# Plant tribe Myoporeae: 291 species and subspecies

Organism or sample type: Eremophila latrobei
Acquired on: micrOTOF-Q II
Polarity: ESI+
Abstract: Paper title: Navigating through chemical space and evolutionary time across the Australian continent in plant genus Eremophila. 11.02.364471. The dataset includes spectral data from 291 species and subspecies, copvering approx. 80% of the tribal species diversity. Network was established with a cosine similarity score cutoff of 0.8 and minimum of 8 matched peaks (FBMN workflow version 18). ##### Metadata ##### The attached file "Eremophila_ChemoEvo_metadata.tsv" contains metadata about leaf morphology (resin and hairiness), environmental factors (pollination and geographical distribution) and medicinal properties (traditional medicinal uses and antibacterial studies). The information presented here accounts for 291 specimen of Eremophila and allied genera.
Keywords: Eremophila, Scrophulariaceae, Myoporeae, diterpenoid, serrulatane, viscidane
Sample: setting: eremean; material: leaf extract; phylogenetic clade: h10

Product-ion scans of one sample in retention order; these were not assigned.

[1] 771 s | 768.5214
MZ | Intensity [%]
:-: | :-:
207.0475 | 2
376.2597 | 100
376.3668 | 5
377.2613 | 21
378.2724 | 3
393.2835 | 75
393.4847 | 3
394.2855 | 25
395.2893 | 5
411.2164 | 2

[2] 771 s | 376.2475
MZ | Intensity [%]
:-: | :-:
126.0552 | 5
209.1291 | 35
218.1256 | 7
275.1779 | 12
292.2034 | 70
293.1860 | 80
294.1899 | 14
302.1838 | 100
303.1899 | 14
358.2427 | 22

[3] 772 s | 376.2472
MZ | Intensity [%]
:-: | :-:
208.1457 | 9
209.1284 | 33
218.1317 | 12
275.1784 | 13
292.2027 | 79
293.1880 | 58
294.1956 | 14
302.1858 | 100
303.1886 | 14
358.2480 | 15

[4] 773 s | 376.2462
MZ | Intensity [%]
:-: | :-:
209.1271 | 42
210.1311 | 11
218.1292 | 9
275.1834 | 12
292.2010 | 80
293.1886 | 61
294.1936 | 10
302.1841 | 100
303.1908 | 23
358.2488 | 24

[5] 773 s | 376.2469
MZ | Intensity [%]
:-: | :-:
209.1290 | 38
210.1277 | 12
218.1301 | 8
275.1772 | 15
292.2021 | 83
293.1855 | 77
294.1868 | 13
302.1861 | 100
303.1893 | 21
358.2465 | 24

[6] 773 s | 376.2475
MZ | Intensity [%]
:-: | :-:
209.1275 | 30
210.1311 | 9
218.1287 | 9
275.1750 | 10
292.2018 | 64
293.1888 | 62
294.1900 | 12
302.1857 | 100
303.1853 | 13
358.2463 | 17

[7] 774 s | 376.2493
MZ | Intensity [%]
:-: | :-:
209.1276 | 44
210.1243 | 13
218.1253 | 9
275.1717 | 13
292.2008 | 58
293.1870 | 71
294.1906 | 10
302.1853 | 100
303.1984 | 19
358.2438 | 18

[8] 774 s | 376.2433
MZ | Intensity [%]
:-: | :-:
209.1311 | 39
210.1251 | 9
218.1368 | 7
275.1744 | 13
292.1996 | 65
293.1908 | 74
294.1918 | 15
302.1841 | 100
303.1870 | 18
358.2468 | 17

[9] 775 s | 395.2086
MZ | Intensity [%]
:-: | :-:
69.0704 | 3
82.0694 | 3
93.0700 | 2
128.0598 | 3
208.1369 | 3
293.2013 | 4
302.1855 | 3
376.2597 | 100
377.2621 | 59
378.2608 | 11

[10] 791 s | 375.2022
MZ | Intensity [%]
:-: | :-:
81.0729 | 36
83.0481 | 46
95.0546 | 36
161.1055 | 37
201.1234 | 88
209.1191 | 53
292.1987 | 55
293.1864 | 57
302.1886 | 100
315.1958 | 36

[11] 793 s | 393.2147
MZ | Intensity [%]
:-: | :-:
95.0494 | 48
119.0830 | 26
133.0986 | 40
175.1484 | 23
191.1423 | 86
201.1291 | 46
219.1402 | 68
297.1718 | 49
376.2592 | 100
377.2579 | 22

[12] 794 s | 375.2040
MZ | Intensity [%]
:-: | :-:
67.0542 | 20
83.0484 | 69
95.0483 | 100
95.0850 | 13
113.0958 | 15
119.0864 | 13
133.1023 | 12
191.1451 | 21
201.1271 | 44
315.1929 | 29

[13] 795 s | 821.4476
MZ | Intensity [%]
:-: | :-:
113.0996 | 16
297.1762 | 48
309.1699 | 23
315.1891 | 20
333.2018 | 27
357.2074 | 16
375.2144 | 100
376.2149 | 19
393.2259 | 43
394.2332 | 11

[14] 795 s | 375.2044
MZ | Intensity [%]
:-: | :-:
67.0539 | 23
83.0481 | 58
95.0498 | 100
95.0831 | 18
96.0515 | 14
175.1465 | 15
191.1427 | 20
201.1266 | 50
202.1328 | 17
315.1948 | 33

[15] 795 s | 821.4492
MZ | Intensity [%]
:-: | :-:
113.0951 | 35
297.1761 | 57
309.1681 | 21
315.1926 | 38
333.2051 | 19
357.2063 | 17
375.2164 | 100
376.2188 | 23
393.2244 | 42
394.2321 | 15

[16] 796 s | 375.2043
MZ | Intensity [%]
:-: | :-:
67.0543 | 15
83.0484 | 78
95.0492 | 100
113.0943 | 16
119.0848 | 12
133.1004 | 13
173.1334 | 12
191.1388 | 24
201.1278 | 59
315.1937 | 25

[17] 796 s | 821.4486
MZ | Intensity [%]
:-: | :-:
113.0972 | 25
175.1457 | 12
297.1734 | 45
309.1685 | 22
315.1938 | 29
333.2091 | 23
357.2079 | 17
375.2128 | 100
376.2157 | 16
393.2244 | 43

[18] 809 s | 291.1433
MZ | Intensity [%]
:-: | :-:
69.0686 | 35
81.0700 | 32
85.0641 | 78
93.0697 | 45
105.0703 | 39
119.0862 | 33
121.0641 | 34
143.0860 | 100
145.1004 | 77
157.1006 | 32

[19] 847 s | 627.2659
MZ | Intensity [%]
:-: | :-:
177.1288 | 100

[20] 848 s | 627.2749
MZ | Intensity [%]
:-: | :-:
567.2354 | 6
627.2797 | 100

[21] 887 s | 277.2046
MZ | Intensity [%]
:-: | :-:
67.0538 | 17
69.0699 | 12
79.0529 | 46
81.0702 | 17
91.0533 | 19
93.0688 | 100
107.0866 | 34
109.1042 | 13
121.1029 | 27
135.1181 | 13

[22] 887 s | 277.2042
MZ | Intensity [%]
:-: | :-:
67.0572 | 18
69.0679 | 16
77.0382 | 18
79.0531 | 94
91.0552 | 52
93.0705 | 100
95.0848 | 24
107.0849 | 45
121.1012 | 33
135.1160 | 34

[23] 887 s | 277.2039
MZ | Intensity [%]
:-: | :-:
67.0545 | 23
69.0676 | 16
79.0537 | 79
81.0691 | 35
91.0537 | 33
93.0708 | 100
95.0869 | 28
107.0847 | 59
121.1016 | 36
135.1174 | 33

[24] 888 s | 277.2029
MZ | Intensity [%]
:-: | :-:
67.0548 | 22
79.0552 | 69
81.0680 | 27
91.0537 | 35
93.0698 | 100
95.0852 | 28
107.0858 | 46
121.0999 | 37
133.1056 | 17
135.1159 | 24

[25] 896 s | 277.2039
MZ | Intensity [%]
:-: | :-:
67.0546 | 26
79.0537 | 75
81.0708 | 23
91.0526 | 18
93.0696 | 100
95.0879 | 19
105.0697 | 13
107.0849 | 43
121.1006 | 18
135.1178 | 19

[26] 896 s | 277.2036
MZ | Intensity [%]
:-: | :-:
67.0525 | 32
77.0371 | 20
79.0548 | 49
81.0701 | 19
91.0549 | 22
93.0701 | 100
95.0839 | 22
107.0837 | 25
121.1008 | 28
135.1150 | 22

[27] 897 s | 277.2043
MZ | Intensity [%]
:-: | :-:
69.0684 | 15
79.0538 | 48
81.0713 | 16
91.0534 | 28
93.0704 | 100
95.0858 | 13
105.0701 | 12
107.0854 | 34
121.1010 | 31
135.1204 | 11

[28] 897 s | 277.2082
MZ | Intensity [%]
:-: | :-:
69.0711 | 16
77.0363 | 13
79.0546 | 58
81.0687 | 21
91.0550 | 26
93.0696 | 100
95.0861 | 16
107.0835 | 35
121.1019 | 36
135.1136 | 17

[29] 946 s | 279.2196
MZ | Intensity [%]
:-: | :-:
67.0541 | 82
68.0579 | 10
79.0530 | 21
81.0693 | 100
82.0727 | 10
85.0666 | 11
93.0695 | 30
95.0859 | 85
109.1006 | 20
123.1143 | 12

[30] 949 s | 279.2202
MZ | Intensity [%]
:-: | :-:
67.0551 | 56
79.0543 | 12
81.0692 | 100
93.0706 | 12
95.0856 | 74
96.0877 | 10
109.1027 | 18
123.1181 | 8
135.1133 | 7
137.1312 | 11

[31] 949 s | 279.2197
MZ | Intensity [%]
:-: | :-:
65.0370 | 6
67.0535 | 86
79.0554 | 13
81.0682 | 100
82.0732 | 6
93.0674 | 11
95.0860 | 80
105.0688 | 6
107.0859 | 7
109.1009 | 23

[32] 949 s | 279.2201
MZ | Intensity [%]
:-: | :-:
65.0389 | 8
67.0544 | 81
79.0540 | 16
81.0696 | 100
93.0687 | 12
95.0858 | 85
107.0849 | 8
109.1016 | 25
123.1170 | 9
149.0942 | 8

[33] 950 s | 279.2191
MZ | Intensity [%]
:-: | :-:
65.0366 | 8
67.0540 | 100
79.0529 | 14
81.0691 | 86
82.0717 | 11
93.0700 | 13
95.0856 | 94
109.1003 | 19
121.0994 | 8
123.1164 | 9

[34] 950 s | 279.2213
MZ | Intensity [%]
:-: | :-:
67.0539 | 94
69.0688 | 15
79.0534 | 16
81.0692 | 100
83.0837 | 9
93.0680 | 15
95.0857 | 91
109.1006 | 21
121.0997 | 14
159.1144 | 10

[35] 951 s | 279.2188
MZ | Intensity [%]
:-: | :-:
67.0535 | 100
79.0519 | 16
81.0699 | 95
83.0859 | 12
93.0689 | 12
95.0846 | 77
107.0843 | 10
109.1010 | 27
123.1173 | 11
135.1158 | 9

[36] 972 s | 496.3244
MZ | Intensity [%]
:-: | :-:
86.0955 | 5
104.1061 | 87
105.1128 | 7
171.0954 | 6
184.0728 | 100
184.1380 | 7
185.0698 | 7
247.1353 | 8
258.1144 | 5
478.3348 | 7

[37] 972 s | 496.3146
MZ | Intensity [%]
:-: | :-:
86.0943 | 6
104.1062 | 71
109.0969 | 5
184.0736 | 100
185.0763 | 6
313.2674 | 5
478.3266 | 14

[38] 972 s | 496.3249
MZ | Intensity [%]
:-: | :-:
86.0934 | 8
104.1074 | 74
151.0693 | 4
175.0684 | 5
184.0741 | 100
258.1138 | 5
324.0674 | 5
478.3274 | 6

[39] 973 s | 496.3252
MZ | Intensity [%]
:-: | :-:
86.1002 | 7
104.1068 | 83
184.0746 | 100
185.0806 | 6
247.1375 | 6
313.2724 | 8
478.2945 | 7
496.3326 | 37

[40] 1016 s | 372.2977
MZ | Intensity [%]
:-: | :-:
57.0760 | 5
69.0322 | 5
71.0874 | 11
80.0502 | 5
85.1007 | 7
98.0593 | 11
116.0700 | 15
134.0809 | 100

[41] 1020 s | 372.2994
MZ | Intensity [%]
:-: | :-:
67.0536 | 4
69.0309 | 4
95.0817 | 5
98.0590 | 12
116.0716 | 13
134.0814 | 100
135.0873 | 4

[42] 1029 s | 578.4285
MZ | Intensity [%]
:-: | :-:
132.0657 | 40
134.0843 | 11
165.0915 | 100
261.2185 | 38
353.2634 | 35
354.2699 | 19
560.4307 | 88
561.4546 | 29

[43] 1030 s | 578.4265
MZ | Intensity [%]
:-: | :-:
132.0645 | 15
134.0815 | 11
165.0913 | 100
243.2131 | 10
261.2140 | 18
335.2525 | 7
353.2560 | 17
560.4242 | 53
561.4377 | 20
561.5053 | 12

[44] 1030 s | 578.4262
MZ | Intensity [%]
:-: | :-:
132.0642 | 24
134.0791 | 16
165.0902 | 100
166.0927 | 16
261.2221 | 14
353.2646 | 21
425.2704 | 7
560.4271 | 41
561.4351 | 22
562.4375 | 10

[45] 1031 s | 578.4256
MZ | Intensity [%]
:-: | :-:
132.0681 | 7
134.0854 | 8
165.0896 | 52
166.0966 | 7
205.1160 | 7
261.2267 | 9
353.2835 | 9
560.4255 | 30
561.4299 | 13
578.4323 | 100

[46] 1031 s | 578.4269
MZ | Intensity [%]
:-: | :-:
132.0660 | 29
134.0845 | 9
165.0903 | 100
165.1683 | 8
166.0917 | 11
261.2196 | 24
353.2672 | 24
560.4299 | 67
561.4309 | 17
562.4485 | 10

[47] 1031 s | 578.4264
MZ | Intensity [%]
:-: | :-:
132.0638 | 40
134.0798 | 13
165.0918 | 100
177.0888 | 8
261.2197 | 32
353.2736 | 16
354.2788 | 10
560.4263 | 61
561.4442 | 19
562.4443 | 12

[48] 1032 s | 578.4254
MZ | Intensity [%]
:-: | :-:
132.0674 | 31
165.0900 | 100
165.1268 | 12
166.0947 | 13
243.2037 | 12
261.2191 | 37
353.2706 | 31
560.4235 | 65
561.4389 | 36
562.4389 | 12

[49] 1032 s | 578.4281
MZ | Intensity [%]
:-: | :-:
81.0705 | 10
132.0615 | 19
165.0888 | 100
166.0942 | 11
261.2266 | 20
335.2562 | 11
353.2670 | 26
560.4243 | 68
561.4388 | 19
561.5358 | 11

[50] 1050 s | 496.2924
MZ | Intensity [%]
:-: | :-:
146.0653 | 5
151.0741 | 9
165.0930 | 10
175.0759 | 8
185.1350 | 8
187.1470 | 6
189.0935 | 11
231.1386 | 100
232.1389 | 15
233.1459 | 5

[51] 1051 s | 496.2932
MZ | Intensity [%]
:-: | :-:
137.0570 | 7
165.0843 | 4
175.0705 | 5
184.0780 | 4
185.1279 | 7
189.0892 | 14
231.1353 | 100
232.1380 | 17
232.1771 | 6
395.2229 | 5

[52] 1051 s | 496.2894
MZ | Intensity [%]
:-: | :-:
107.0870 | 5
145.0992 | 16
163.0752 | 6
171.1166 | 6
175.0745 | 8
185.1327 | 9
187.1504 | 11
189.0910 | 13
231.1367 | 100
232.1403 | 22

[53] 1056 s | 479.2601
MZ | Intensity [%]
:-: | :-:
91.0541 | 9
107.0833 | 8
108.0922 | 10
145.0987 | 16
151.0784 | 12
175.0741 | 13
185.1290 | 11
189.0924 | 22
231.1368 | 100
232.1452 | 26

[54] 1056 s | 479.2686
MZ | Intensity [%]
:-: | :-:
131.0838 | 11
145.0995 | 17
151.0733 | 19
157.0993 | 12
164.0825 | 11
175.0756 | 19
189.0883 | 36
213.1295 | 10
231.1380 | 100
232.1386 | 21

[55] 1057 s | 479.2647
MZ | Intensity [%]
:-: | :-:
108.0940 | 11
145.1018 | 13
151.0752 | 12
164.0822 | 14
165.0908 | 12
175.0748 | 12
185.1323 | 15
189.0878 | 35
231.1406 | 100
232.1420 | 32

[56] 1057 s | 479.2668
MZ | Intensity [%]
:-: | :-:
119.0831 | 12
145.1000 | 18
151.0751 | 13
163.0742 | 9
165.0923 | 8
175.0715 | 26
187.1476 | 10
189.0913 | 40
231.1365 | 100
232.1420 | 12

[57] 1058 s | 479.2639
MZ | Intensity [%]
:-: | :-:
107.0822 | 10
108.0913 | 10
151.0740 | 16
163.0716 | 10
185.1319 | 12
187.1482 | 12
189.0909 | 28
203.1493 | 10
231.1366 | 100
232.1400 | 22

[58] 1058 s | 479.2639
MZ | Intensity [%]
:-: | :-:
93.0688 | 9
107.0822 | 9
108.0917 | 14
145.0977 | 13
151.0720 | 10
175.0779 | 15
187.1413 | 11
189.0910 | 25
231.1362 | 100
232.1389 | 24

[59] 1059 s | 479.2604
MZ | Intensity [%]
:-: | :-:
81.0694 | 12
131.0876 | 8
143.0843 | 13
145.0973 | 14
175.0733 | 9
185.1387 | 9
187.1490 | 8
189.0927 | 26
231.1361 | 100
232.1419 | 12

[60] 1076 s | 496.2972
MZ | Intensity [%]
:-: | :-:
81.0685 | 7
93.0704 | 10
164.0850 | 8
170.1112 | 10
175.0747 | 7
185.1333 | 7
189.0886 | 22
231.1374 | 100
232.1438 | 22
395.2174 | 8

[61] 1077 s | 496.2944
MZ | Intensity [%]
:-: | :-:
108.0886 | 6
145.1006 | 10
164.0795 | 6
175.0786 | 6
185.1331 | 6
187.1658 | 6
189.0913 | 18
231.1380 | 100
232.1391 | 18
395.2122 | 7

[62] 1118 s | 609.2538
MZ | Intensity [%]
:-: | :-:
609.2674 | 100
609.4369 | 15

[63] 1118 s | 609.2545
MZ | Intensity [%]
:-: | :-:
501.6845 | 100

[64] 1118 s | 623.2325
MZ | Intensity [%]
:-: | :-:
545.2226 | 49
573.1934 | 48
605.2401 | 100
606.2454 | 69
607.2392 | 22

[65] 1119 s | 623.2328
MZ | Intensity [%]
:-: | :-:
546.2269 | 17
605.2310 | 100
606.2346 | 50

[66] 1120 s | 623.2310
MZ | Intensity [%]
:-: | :-:
441.7555 | 9
545.2231 | 11
561.1721 | 11
573.2006 | 23
573.2640 | 9
605.2441 | 100
606.2317 | 35
607.2875 | 11

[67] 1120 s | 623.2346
MZ | Intensity [%]
:-: | :-:
231.1301 | 6
545.2102 | 10
545.2655 | 6
573.1987 | 7
605.2311 | 49
606.2310 | 19
606.3121 | 8
607.2400 | 6
623.2430 | 100

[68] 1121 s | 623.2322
MZ | Intensity [%]
:-: | :-:
545.2143 | 31
546.2010 | 30
605.2336 | 100
606.2291 | 84
606.3359 | 24
607.2670 | 23

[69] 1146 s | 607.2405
MZ | Intensity [%]
:-: | :-:
547.1685 | 80
547.2327 | 100
579.2526 | 97

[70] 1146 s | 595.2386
MZ | Intensity [%]
:-: | :-:
535.2317 | 100
552.4445 | 52

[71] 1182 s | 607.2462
MZ | Intensity [%]
:-: | :-:
111.0365 | 5
119.0918 | 5
547.2285 | 14
548.2527 | 6
607.2517 | 100

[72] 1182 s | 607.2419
MZ | Intensity [%]
:-: | :-:
159.1175 | 22
547.2338 | 100
548.2415 | 64

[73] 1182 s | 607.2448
MZ | Intensity [%]
:-: | :-:
122.1075 | 3
520.2834 | 4
547.2303 | 20
548.2328 | 8
607.2505 | 100

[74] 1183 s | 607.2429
MZ | Intensity [%]
:-: | :-:
547.2303 | 100
548.2490 | 45

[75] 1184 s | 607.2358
MZ | Intensity [%]
:-: | :-:
547.2305 | 100
548.2293 | 85
580.2496 | 22
589.2988 | 20

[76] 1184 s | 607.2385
MZ | Intensity [%]
:-: | :-:
303.2414 | 11
475.2088 | 13
547.2260 | 100
548.2338 | 39
579.2403 | 15

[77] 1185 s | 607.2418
MZ | Intensity [%]
:-: | :-:
547.2333 | 100
548.2419 | 30

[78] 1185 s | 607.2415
MZ | Intensity [%]
:-: | :-:
547.2312 | 100
548.2449 | 39
569.7226 | 14
579.2502 | 18

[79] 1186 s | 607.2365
MZ | Intensity [%]
:-: | :-:
547.2376 | 100
547.3741 | 14
548.2199 | 34

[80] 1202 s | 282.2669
MZ | Intensity [%]
:-: | :-:
69.0699 | 86
71.0851 | 37
81.0705 | 34
83.0844 | 100
85.1018 | 27
95.0842 | 63
97.1023 | 84
100.0765 | 31
107.0854 | 29
114.0895 | 41

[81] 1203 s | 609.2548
MZ | Intensity [%]
:-: | :-:
591.2599 | 100
592.2785 | 63

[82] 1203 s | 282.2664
MZ | Intensity [%]
:-: | :-:
67.0523 | 31
69.0706 | 84
71.0858 | 28
81.0695 | 42
83.0851 | 100
95.0858 | 36
97.1007 | 85
100.0759 | 37
111.1156 | 30
121.1003 | 30

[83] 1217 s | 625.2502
MZ | Intensity [%]
:-: | :-:
161.1414 | 48
275.1973 | 51
460.2209 | 49
521.2396 | 67
538.2500 | 100
565.2618 | 96
566.2554 | 60
567.2413 | 81
581.2607 | 61
607.2449 | 57

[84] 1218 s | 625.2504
MZ | Intensity [%]
:-: | :-:
521.2520 | 40
538.2497 | 100
539.2634 | 32
565.2524 | 42
566.2499 | 72
567.2596 | 26
581.2814 | 28
582.2346 | 20
607.2492 | 49
608.2689 | 40

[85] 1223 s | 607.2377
MZ | Intensity [%]
:-: | :-:
607.2446 | 100
607.4683 | 7

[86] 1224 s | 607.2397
MZ | Intensity [%]
:-: | :-:
448.2099 | 81
548.2401 | 100
589.1857 | 68

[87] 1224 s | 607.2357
MZ | Intensity [%]
:-: | :-:
547.2327 | 100
604.6841 | 69

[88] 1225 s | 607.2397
MZ | Intensity [%]
:-: | :-:
530.9127 | 72
547.2400 | 93
548.2335 | 100

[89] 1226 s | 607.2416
MZ | Intensity [%]
:-: | :-:
481.8326 | 68
547.2262 | 57
547.3287 | 58
548.2242 | 100

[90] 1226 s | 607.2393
MZ | Intensity [%]
:-: | :-:
547.2307 | 93
548.2207 | 100

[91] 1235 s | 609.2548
MZ | Intensity [%]
:-: | :-:
591.2594 | 100
591.4177 | 19
592.2574 | 50
592.4355 | 24

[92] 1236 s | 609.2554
MZ | Intensity [%]
:-: | :-:
559.2325 | 16
591.2614 | 100
592.2584 | 34
607.2550 | 14
607.3458 | 10

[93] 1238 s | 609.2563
MZ | Intensity [%]
:-: | :-:
531.2392 | 12
532.2405 | 5
550.2534 | 5
559.2253 | 10
560.2292 | 5
591.2589 | 100
592.2570 | 27
593.2915 | 6

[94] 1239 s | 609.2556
MZ | Intensity [%]
:-: | :-:
531.2362 | 14
532.2404 | 7
559.2234 | 9
591.2592 | 100
592.2596 | 39
593.2630 | 6

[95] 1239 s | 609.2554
MZ | Intensity [%]
:-: | :-:
531.2362 | 11
559.2321 | 7
577.2433 | 5
591.2569 | 100
592.2692 | 33
593.2551 | 6

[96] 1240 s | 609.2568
MZ | Intensity [%]
:-: | :-:
531.2460 | 10
532.2357 | 6
559.2337 | 8
577.2302 | 5
591.2549 | 100
592.2612 | 34
593.2692 | 6

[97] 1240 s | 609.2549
MZ | Intensity [%]
:-: | :-:
531.2398 | 10
559.2305 | 7
591.2598 | 100
592.2573 | 32

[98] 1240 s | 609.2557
MZ | Intensity [%]
:-: | :-:
531.2413 | 12
550.2552 | 6
559.2411 | 10
591.2574 | 100
592.2612 | 30
593.2709 | 6

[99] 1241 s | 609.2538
MZ | Intensity [%]
:-: | :-:
531.2386 | 16
550.2513 | 7
559.2294 | 11
591.2582 | 100
592.2595 | 31
593.2661 | 7

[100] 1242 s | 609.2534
MZ | Intensity [%]
:-: | :-:
531.2379 | 11
532.2439 | 5
550.2446 | 5
559.2305 | 8
591.2593 | 100
592.2649 | 37
593.2634 | 6
